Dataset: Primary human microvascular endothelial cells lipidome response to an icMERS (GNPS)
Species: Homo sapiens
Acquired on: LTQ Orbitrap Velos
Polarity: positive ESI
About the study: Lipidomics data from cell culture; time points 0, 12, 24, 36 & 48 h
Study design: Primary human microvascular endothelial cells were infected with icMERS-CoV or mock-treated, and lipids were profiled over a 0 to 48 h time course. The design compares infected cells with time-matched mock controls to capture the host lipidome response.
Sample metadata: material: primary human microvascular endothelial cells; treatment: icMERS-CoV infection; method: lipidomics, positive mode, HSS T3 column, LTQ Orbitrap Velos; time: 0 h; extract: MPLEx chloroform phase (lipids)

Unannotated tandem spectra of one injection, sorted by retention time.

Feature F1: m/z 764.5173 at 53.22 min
mz,intensity
623.5015,100
283.2624,68
227.1999,65
184.0728,55
255.2311,33
95.0850,9
313.2729,9
239.2362,7
131.0851,6
91.0536,6
109.1007,6
119.0850,5
354.2779,5
579.5294,5

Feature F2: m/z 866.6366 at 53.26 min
mz,intensity
681.6877,100
808.7742,23
184.0731,13
735.7466,9
681.0001,5
734.6795,5

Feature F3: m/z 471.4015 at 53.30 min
mz,intensity
359.1982,100
135.0127,37
247.1201,29
201.1686,5

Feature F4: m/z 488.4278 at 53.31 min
mz,intensity
470.4579,100
471.3793,83
432.3828,19
469.7645,13
268.2477,5
460.3155,4
149.1737,4

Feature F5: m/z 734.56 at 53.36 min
mz,intensity
184.0530,100
185.0595,27
186.0712,10

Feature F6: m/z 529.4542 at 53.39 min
mz,intensity
412.4599,100
511.3916,48
473.4252,14
512.4248,14
483.5594,5

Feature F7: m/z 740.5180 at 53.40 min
mz,intensity
184.0727,100
313.2726,63
599.5012,27
95.0849,26
119.0850,19
91.0536,17
133.1007,15
109.1007,13
203.1788,13
93.0693,13
105.0693,12
121.1006,10
330.2783,9
123.1164,9

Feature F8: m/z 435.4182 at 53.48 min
mz,intensity
109.1007,100
137.1321,90
123.1164,89
95.0849,73
97.1006,42
151.1477,40
183.1374,30
111.1164,30
113.0592,27
165.1268,24
137.0957,24
179.1788,23
165.1633,22
179.1424,18

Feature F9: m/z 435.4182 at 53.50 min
mz,intensity
417.4001,100
351.3226,22
337.2779,19
295.2682,17
309.2903,17
323.2691,16
281.2267,15
365.3253,14
399.4253,12
379.2863,10
267.1894,10
253.1818,9
239.1736,9
291.2396,8

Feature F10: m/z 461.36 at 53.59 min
mz,intensity
289.0993,100
303.1057,85
141.0919,83
155.1096,66
307.1491,49
99.0742,43
85.1085,36
321.1475,31
443.4223,25
149.0092,14
113.1263,8
207.1371,7
83.1047,6

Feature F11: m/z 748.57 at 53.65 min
mz,intensity
184.0726,100
185.0762,23
186.0769,10

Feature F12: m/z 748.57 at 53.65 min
mz,intensity
184.0594,100
390.3041,83
388.3104,38
185.0767,26
730.6175,19
359.2940,16
362.2689,13
186.0688,11
563.5743,10
361.3329,8
387.3219,7
607.5590,7
364.3133,5
624.6385,5

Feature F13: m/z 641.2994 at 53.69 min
mz,intensity
624.2714,100
267.2637,53
340.0984,24
622.9959,10
249.2869,5

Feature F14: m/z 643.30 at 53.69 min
mz,intensity
626.2462,100
267.2502,33
625.3603,23
269.2691,15
268.2471,14
342.0083,10
340.0504,9
341.0097,6
249.1683,4

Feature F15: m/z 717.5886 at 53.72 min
mz,intensity
184.0899,100
577.5362,31
185.0465,13
700.6603,10
576.6025,5

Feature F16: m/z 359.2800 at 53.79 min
mz,intensity
201.1037,100
267.2950,77
135.0915,47
173.1735,44
197.0855,30
342.3303,29
341.3951,27
157.1537,26
251.1240,26
159.2058,23
149.1821,22
199.2172,21
133.1591,21
109.0724,19

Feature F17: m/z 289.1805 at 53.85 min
mz,intensity
106.0859,100
228.2033,70
135.1169,38
149.1320,36
95.0848,34
260.1671,33
244.8120,32
142.0050,30
247.2191,28

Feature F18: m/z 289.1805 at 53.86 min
mz,intensity
271.2212,100
247.2719,32
163.2078,18
272.1197,14
261.2996,14
253.2445,13
233.2683,12
215.1869,12
226.9348,11
167.1749,10
204.0010,9
243.1478,9
206.2297,8
244.2625,8

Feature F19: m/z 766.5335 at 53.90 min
mz,intensity
184.0729,100
625.5168,67
339.2883,47
95.0850,11
203.1790,9
119.0851,9
265.2516,8
121.1007,8
109.1008,7
91.0537,7
133.1008,6
330.2788,6
135.1165,6
105.0694,5

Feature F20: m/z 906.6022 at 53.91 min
mz,intensity
888.7143,100
846.6071,89
847.5911,45
872.8975,35
889.7098,33
848.6064,22
723.6877,22
876.3527,22
379.4183,21
309.3392,21
624.2214,19
871.6661,19
870.6818,18
429.0875,17

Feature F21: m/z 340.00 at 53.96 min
mz,intensity
340.0038,100
276.0419,38
130.9910,33
196.9827,8
218.9841,5
121.0189,4
104.0162,3
263.0106,3
216.9890,2
230.0203,2
91.0080,2
168.9877,2
105.0236,2
124.0223,2

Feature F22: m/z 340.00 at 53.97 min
mz,intensity
276.0134,100
265.2701,29
322.3618,28
219.0226,20
304.3607,17
104.0826,16
263.0736,16
321.3618,14
323.3842,10
149.1886,8
109.1457,7
266.3353,6
131.0516,6
248.1706,5

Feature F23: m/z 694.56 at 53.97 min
mz,intensity
184.0727,100
185.0762,26
186.0769,11

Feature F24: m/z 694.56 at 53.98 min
mz,intensity
184.0666,100
185.0568,27
186.0793,11

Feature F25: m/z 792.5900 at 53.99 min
mz,intensity
651.5749,100
184.0606,64
607.5818,28
650.7650,26
649.5510,8
606.6064,6

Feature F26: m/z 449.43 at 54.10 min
mz,intensity
431.4391,100
309.2780,28
323.3199,26
365.3504,26
281.2547,26
267.2237,25
295.2718,23
253.2312,20
351.3957,19
291.1967,18
239.2086,18
225.1437,18
379.3555,16
141.1200,16

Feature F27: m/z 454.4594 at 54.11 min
mz,intensity
419.4260,100
437.4215,43
436.4208,23
454.4577,16
401.3884,10
167.2167,10
123.1174,10
380.4229,9
424.4867,5

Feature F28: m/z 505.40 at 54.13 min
mz,intensity
487.4196,100
449.3599,39
488.3559,14
123.1460,11
445.5016,8
459.4762,7
165.1568,6
469.4996,6
239.2127,6
447.5120,6
446.4201,5
151.1632,5
393.3604,4
235.2483,4

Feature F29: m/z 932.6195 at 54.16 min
mz,intensity
915.8138,100
914.7792,97
872.7176,76
650.6099,66
308.2415,65
898.8359,42
888.6629,39
713.1769,37
255.1818,36
891.5303,33
874.8980,31
873.7747,30
718.9789,28
669.5500,27

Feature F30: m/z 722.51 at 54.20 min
mz,intensity
184.0728,100
185.0764,21
359.2567,13
186.0773,8
227.1999,6
283.2622,5
284.2660,5
266.2831,5
364.2595,5

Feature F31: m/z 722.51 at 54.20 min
mz,intensity
364.2676,100
359.2643,31
704.5601,17
184.0496,11
362.2717,5

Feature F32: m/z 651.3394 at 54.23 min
mz,intensity
634.2458,100
322.0278,61
295.3008,35
595.4400,26
632.8488,7
339.4025,5
341.4114,5
340.3314,4

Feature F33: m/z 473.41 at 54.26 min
mz,intensity
361.2691,100
360.1447,69
135.0311,40
248.1953,20
417.3182,18
249.1645,18
136.0274,15
247.1687,14
137.0183,12
455.5498,8
358.8191,6
342.3927,5
89.0601,4

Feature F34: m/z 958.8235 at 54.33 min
mz,intensity
940.8218,100
309.3132,48
941.8435,46
307.2844,42
914.8015,27
609.5279,25
923.9345,24
922.8660,22
900.7682,18
633.5364,18
634.6225,17
924.6478,16
323.0125,15
685.3778,13

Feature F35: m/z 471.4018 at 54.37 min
mz,intensity
359.2376,100
135.0442,38
247.1386,34

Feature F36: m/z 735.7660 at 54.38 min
mz,intensity
184.0728,100
368.3876,44
369.3909,42
185.0764,9
186.0771,4
361.2726,4

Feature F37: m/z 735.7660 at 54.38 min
mz,intensity
369.4318,100
376.2844,13
184.0949,8

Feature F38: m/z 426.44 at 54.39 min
mz,intensity
194.9952,100
247.0633,84
179.0003,73
265.0729,62
263.0577,58
210.9901,50
396.4178,49
408.4162,37
180.9795,35
279.0890,35
300.3233,34
197.0103,31
281.0684,29
296.3282,27

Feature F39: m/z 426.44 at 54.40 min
mz,intensity
408.3560,100
409.4738,80
329.1587,75
261.0684,52
259.2391,49
370.3682,48
396.4865,38
179.0779,38
246.8796,31
263.1302,19
391.2539,18
194.9979,17
277.1052,17
345.2332,15

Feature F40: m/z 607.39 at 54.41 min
mz,intensity
551.3566,100
495.3173,11

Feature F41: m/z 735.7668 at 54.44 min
mz,intensity
184.0728,100
368.3874,88
185.0762,16

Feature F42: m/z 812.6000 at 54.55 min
mz,intensity
184.0711,100
185.0256,18
753.4964,14
627.5674,13
186.0855,6
725.6155,5

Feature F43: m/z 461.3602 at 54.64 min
mz,intensity
289.1790,100
303.0742,93
141.1179,92
155.1257,69
99.1015,49
307.1777,47
85.0957,45
321.2087,37
443.4256,28
149.0053,13
83.1089,9
167.1098,5

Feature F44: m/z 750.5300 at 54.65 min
mz,intensity
365.2633,100
364.2919,88
366.2516,50
732.5668,39
386.2875,39
387.2585,32
385.3242,20
609.5300,18
393.3415,14
390.2699,10
184.0600,6
375.3602,5
391.2881,5
731.9084,5

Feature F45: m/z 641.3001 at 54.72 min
mz,intensity
624.2865,100
585.4012,64
267.2528,61
309.2817,46
623.6486,36
339.9606,25
584.4225,14
622.5140,12
249.2654,5
529.4161,4

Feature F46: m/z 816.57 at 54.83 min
mz,intensity
631.6018,100
675.5587,42
184.0398,20
630.8874,7

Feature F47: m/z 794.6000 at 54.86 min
mz,intensity
184.0193,100
653.5771,80
735.5092,68
185.0246,17
611.5355,13
652.5806,10
651.5403,6
186.0217,5

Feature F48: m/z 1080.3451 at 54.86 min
mz,intensity
340.0037,100
283.2621,48
311.2941,20
498.3373,15
255.2299,11
321.3146,11
349.3085,9
309.2780,8
95.0849,7
392.3292,6
163.9707,5
656.9323,5
449.0413,5
722.3250,5

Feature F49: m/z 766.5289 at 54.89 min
mz,intensity
184.0726,100
625.5164,23
339.2880,18

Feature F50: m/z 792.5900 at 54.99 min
mz,intensity
651.5417,100
184.0697,37
607.6003,13
734.6351,6

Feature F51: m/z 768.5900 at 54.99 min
mz,intensity
627.5621,100
184.0590,91
626.6199,16
625.5635,9
751.2737,6
185.0315,5
709.4760,5

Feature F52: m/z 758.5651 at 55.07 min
mz,intensity
184.0591,100
698.5169,23
699.4899,10

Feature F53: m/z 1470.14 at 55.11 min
mz,intensity
735.5950,100
734.6473,60
736.5560,54
749.6255,15
748.6337,8
750.6229,8
918.6738,5
1411.1748,5
919.6376,4

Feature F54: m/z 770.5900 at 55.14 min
mz,intensity
184.0516,100
727.5081,40
185.0428,27
186.0867,10
629.5187,7

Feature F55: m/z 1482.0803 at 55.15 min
mz,intensity
735.6295,100
747.7144,92
748.6848,79
746.6895,68
734.6426,64
736.6713,57
761.7932,24
716.7460,23
749.6353,20
766.7168,18
762.8392,15
1423.1627,13
760.7234,12
750.5912,9

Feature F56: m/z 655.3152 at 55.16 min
mz,intensity
638.1794,100
281.2847,56
340.1227,18
369.3965,11
341.3932,8
636.7477,8
263.3170,6
371.3788,6
599.5339,4

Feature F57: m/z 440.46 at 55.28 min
mz,intensity
422.4299,100
440.4616,26
384.1953,16
366.3541,9
423.3482,6

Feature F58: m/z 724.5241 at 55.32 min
mz,intensity
364.2701,100
361.3229,29
706.5839,15

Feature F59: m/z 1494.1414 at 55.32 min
mz,intensity
760.5916,100
734.5845,90
774.6083,14
748.6033,14
943.6691,7
917.6323,6
1435.0054,5

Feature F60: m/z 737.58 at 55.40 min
mz,intensity
184.0727,100
185.0762,35
186.0770,27
124.9992,4
